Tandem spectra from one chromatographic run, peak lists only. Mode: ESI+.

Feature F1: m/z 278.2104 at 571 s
pic 273.144 intensité 4354
pic 263.190 intensité 4515
pic 233.130 intensité 7662
pic 195.129 intensité 1694
pic 191.086 intensité 1533
pic 166.080 intensité 10000
pic 162.006 intensité 4679
pic 159.021 intensité 4354
pic 151.068 intensité 3306
pic 137.058 intensité 4679
pic 87.048 intensité 7418

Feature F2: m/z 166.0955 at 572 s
pic 166.098 intensité 10000
pic 162.006 intensité 1782
pic 143.994 intensité 2874
pic 138.056 intensité 1995
pic 125.088 intensité 2207
pic 124.090 intensité 2207
pic 84.957 intensité 2207

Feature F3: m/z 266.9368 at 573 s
pic 265.240 intensité 2366
pic 265.132 intensité 1909
pic 263.980 intensité 2200
pic 262.934 intensité 2324
pic 261.933 intensité 9419
pic 249.151 intensité 2947
pic 248.921 intensité 498
pic 240.908 intensité 955
pic 239.914 intensité 1951
pic 238.913 intensité 10000
pic 231.210 intensité 2158
pic 225.020 intensité 1992
pic 221.903 intensité 1951
pic 220.908 intensité 5479
pic 210.920 intensité 2947
pic 202.892 intensité 1536
pic 190.997 intensité 1992
pic 185.885 intensité 2158
pic 184.879 intensité 3403
pic 176.920 intensité 2864
pic 163.109 intensité 2366
pic 160.960 intensité 2739
pic 156.890 intensité 2366

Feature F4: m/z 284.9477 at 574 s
pic 283.119 intensité 5172
pic 279.891 intensité 4370
pic 273.009 intensité 6440
pic 261.928 intensité 4370
pic 260.884 intensité 5978
pic 259.899 intensité 7359
pic 246.895 intensité 3449
pic 240.997 intensité 3795
pic 238.936 intensité 2874
pic 238.893 intensité 9656
pic 233.897 intensité 4370
pic 225.050 intensité 8278
pic 223.152 intensité 10000
pic 222.919 intensité 5059
pic 221.189 intensité 4945
pic 220.915 intensité 9084
pic 211.130 intensité 4945
pic 202.888 intensité 9194
pic 202.034 intensité 2645
pic 186.101 intensité 5172
pic 184.884 intensité 4370
pic 111.115 intensité 7473
pic 84.957 intensité 2414

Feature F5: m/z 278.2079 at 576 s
pic 278.209 intensité 10000
pic 262.177 intensité 658
pic 260.202 intensité 986
pic 255.033 intensité 388
pic 166.086 intensité 2542
pic 148.074 intensité 1570
pic 97.061 intensité 972

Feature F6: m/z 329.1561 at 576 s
pic 329.156 intensité 10000
pic 327.296 intensité 1937
pic 318.993 intensité 2332
pic 307.198 intensité 474
pic 295.145 intensité 1423
pic 250.996 intensité 1265
pic 232.096 intensité 1937
pic 221.099 intensité 2529
pic 215.060 intensité 1226
pic 190.140 intensité 2451

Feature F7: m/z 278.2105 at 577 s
pic 260.063 intensité 3845
pic 234.137 intensité 2462
pic 233.138 intensité 7690
pic 230.980 intensité 3384
pic 229.998 intensité 2845
pic 203.085 intensité 3384
pic 192.091 intensité 3845
pic 173.085 intensité 8076
pic 166.089 intensité 10000
pic 91.053 intensité 5461

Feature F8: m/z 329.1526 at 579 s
pic 329.153 intensité 10000
pic 327.247 intensité 1460
pic 327.122 intensité 1387
pic 284.071 intensité 891
pic 283.149 intensité 520
pic 265.147 intensité 1486
pic 259.118 intensité 792
pic 241.156 intensité 767
pic 225.112 intensité 1089
pic 223.048 intensité 1015
pic 221.911 intensité 1411
pic 220.908 intensité 916
pic 203.888 intensité 1857
pic 177.094 intensité 1460
pic 173.094 intensité 1683
pic 171.119 intensité 1361
pic 97.059 intensité 1708

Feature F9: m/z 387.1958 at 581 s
pic 387.198 intensité 10000
pic 385.337 intensité 1405
pic 385.296 intensité 3496
pic 385.255 intensité 1699
pic 385.184 intensité 1896
pic 370.024 intensité 883
pic 362.182 intensité 948
pic 353.991 intensité 883
pic 346.850 intensité 1993
pic 342.205 intensité 784
pic 339.341 intensité 1536
pic 334.005 intensité 2385
pic 256.142 intensité 392
pic 213.044 intensité 2288
pic 191.054 intensité 2190
pic 181.131 intensité 2288
pic 159.073 intensité 1503
pic 127.079 intensité 457

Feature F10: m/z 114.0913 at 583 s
pic 114.090 intensité 10000
pic 113.132 intensité 495
pic 113.065 intensité 1641

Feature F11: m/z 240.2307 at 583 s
pic 236.885 intensité 5477
pic 203.059 intensité 7942
pic 198.073 intensité 10000
pic 181.132 intensité 6849
pic 143.067 intensité 6573

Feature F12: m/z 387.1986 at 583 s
pic 387.198 intensité 10000
pic 385.330 intensité 502
pic 385.260 intensité 2615
pic 385.190 intensité 711
pic 383.248 intensité 627
pic 375.254 intensité 1193
pic 359.225 intensité 1004
pic 358.849 intensité 1213
pic 339.342 intensité 1025
pic 336.840 intensité 1130
pic 329.197 intensité 1589
pic 328.161 intensité 1381
pic 300.148 intensité 293
pic 297.131 intensité 1088
pic 279.251 intensité 774
pic 275.145 intensité 1130
pic 267.742 intensité 627
pic 255.126 intensité 2196
pic 235.084 intensité 1611
pic 223.062 intensité 920
pic 199.145 intensité 1758
pic 183.064 intensité 1360
pic 175.025 intensité 1046
pic 131.077 intensité 356

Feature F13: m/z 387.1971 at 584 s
pic 387.197 intensité 10000
pic 385.257 intensité 642
pic 385.234 intensité 798
pic 385.177 intensité 1012
pic 367.257 intensité 778
pic 364.997 intensité 856
pic 362.852 intensité 701
pic 345.211 intensité 1731
pic 341.190 intensité 1265
pic 339.341 intensité 681
pic 335.837 intensité 798
pic 311.188 intensité 953
pic 291.207 intensité 1654
pic 284.188 intensité 914
pic 249.987 intensité 681
pic 223.068 intensité 1420
pic 187.087 intensité 1868
pic 138.097 intensité 1401
pic 111.082 intensité 1089
pic 95.070 intensité 1343

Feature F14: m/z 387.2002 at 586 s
pic 385.298 intensité 4783
pic 385.250 intensité 6958
pic 357.365 intensité 5508
pic 352.216 intensité 8550
pic 351.232 intensité 7106
pic 341.816 intensité 2175
pic 269.135 intensité 9714
pic 251.000 intensité 7249
pic 237.165 intensité 10000
pic 187.104 intensité 7974
pic 139.897 intensité 4058
pic 103.039 intensité 8407

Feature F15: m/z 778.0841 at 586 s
pic 778.085 intensité 3242
pic 775.577 intensité 1205
pic 758.746 intensité 651
pic 737.057 intensité 1053
pic 736.041 intensité 2839
pic 695.997 intensité 928
pic 695.004 intensité 1829
pic 693.991 intensité 10000
pic 581.968 intensité 1149
pic 572.051 intensité 776
pic 563.955 intensité 928
pic 561.992 intensité 1246
pic 522.319 intensité 693
pic 447.286 intensité 693
pic 444.423 intensité 623
pic 440.004 intensité 596
pic 429.973 intensité 803
pic 429.936 intensité 1163
pic 421.216 intensité 637
pic 399.158 intensité 568
pic 371.233 intensité 789
pic 353.221 intensité 693
pic 347.995 intensité 651
pic 318.939 intensité 817
pic 317.923 intensité 734
pic 297.935 intensité 734
pic 295.145 intensité 776
pic 277.923 intensité 554
pic 276.227 intensité 817
pic 245.936 intensité 1454
pic 241.940 intensité 956
pic 235.965 intensité 748
pic 233.171 intensité 720
pic 225.932 intensité 859
pic 173.122 intensité 845
pic 166.111 intensité 969

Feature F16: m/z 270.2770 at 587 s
pic 264.873 intensité 6920
pic 229.203 intensité 7048
pic 222.895 intensité 4230
pic 212.087 intensité 6409
pic 211.122 intensité 5511
pic 186.894 intensité 6920
pic 168.908 intensité 6281
pic 161.128 intensité 10000
pic 154.056 intensité 9099

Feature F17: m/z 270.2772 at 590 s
pic 264.976 intensité 4406
pic 261.099 intensité 4406
pic 253.217 intensité 6881
pic 245.951 intensité 5590
pic 228.231 intensité 10000
pic 225.079 intensité 7310
pic 163.059 intensité 3118
pic 161.930 intensité 4945
pic 123.126 intensité 7632

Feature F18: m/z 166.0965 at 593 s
pic 166.100 intensité 10000
pic 149.022 intensité 674
pic 142.966 intensité 1304
pic 125.087 intensité 517
pic 124.088 intensité 7798

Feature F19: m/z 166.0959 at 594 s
pic 166.097 intensité 10000
pic 155.971 intensité 472
pic 148.087 intensité 685
pic 126.073 intensité 365
pic 125.074 intensité 381
pic 124.088 intensité 1050
pic 107.083 intensité 449
pic 98.055 intensité 586

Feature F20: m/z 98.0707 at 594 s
pic 98.071 intensité 10000
pic 80.938 intensité 699

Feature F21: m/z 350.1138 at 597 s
pic 311.128 intensité 1332
pic 311.081 intensité 3845
pic 310.141 intensité 402
pic 310.099 intensité 1130
pic 309.087 intensité 10000
pic 291.115 intensité 1508
pic 288.121 intensité 1332
pic 270.056 intensité 1356
pic 269.064 intensité 2386
pic 268.065 intensité 3970
pic 211.010 intensité 2136
pic 210.013 intensité 1759
pic 202.106 intensité 1332
pic 145.100 intensité 1508

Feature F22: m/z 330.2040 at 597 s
pic 330.209 intensité 3181
pic 313.270 intensité 1591
pic 312.221 intensité 545
pic 308.913 intensité 2410
pic 300.860 intensité 2590
pic 286.883 intensité 3909
pic 284.884 intensité 1682
pic 283.888 intensité 3772
pic 282.851 intensité 2546
pic 281.909 intensité 2273
pic 272.121 intensité 2500
pic 266.865 intensité 2817
pic 247.887 intensité 3865
pic 241.880 intensité 2318
pic 240.846 intensité 1818
pic 228.141 intensité 1818
pic 208.127 intensité 1227
pic 207.124 intensité 10000
pic 165.110 intensité 2590
pic 151.938 intensité 1727
pic 141.979 intensité 1046
pic 124.086 intensité 5952
pic 121.969 intensité 2864

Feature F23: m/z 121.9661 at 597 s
pic 121.967 intensité 10000
pic 113.967 intensité 1223

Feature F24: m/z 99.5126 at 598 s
pic 97.011 intensité 8979
pic 87.003 intensité 10000
pic 84.947 intensité 3674

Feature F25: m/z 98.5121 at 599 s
pic 97.011 intensité 2534
pic 96.008 intensité 2932
pic 90.951 intensité 2200
pic 89.976 intensité 867
pic 88.005 intensité 4834
pic 87.005 intensité 10000

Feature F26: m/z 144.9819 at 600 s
pic 144.981 intensité 10000
pic 137.983 intensité 827
pic 135.971 intensité 1542
pic 134.979 intensité 737
pic 133.971 intensité 469
pic 131.981 intensité 626
pic 131.962 intensité 536
pic 121.964 intensité 4805
pic 119.973 intensité 1385
pic 117.980 intensité 1140
pic 117.960 intensité 637
pic 116.970 intensité 838
pic 114.958 intensité 424
pic 103.955 intensité 1196
pic 102.973 intensité 570
pic 84.959 intensité 1385

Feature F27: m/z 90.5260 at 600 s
pic 88.024 intensité 5200
pic 88.005 intensité 3811
pic 87.005 intensité 10000
pic 79.017 intensité 1793
pic 78.001 intensité 4753

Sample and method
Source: Homo sapiens
MS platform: maXis
Preparation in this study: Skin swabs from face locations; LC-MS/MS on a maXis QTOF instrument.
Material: facial skin swab
Time: day 14, 4 hours after use
Treatment: Colgate facial cleanser
Data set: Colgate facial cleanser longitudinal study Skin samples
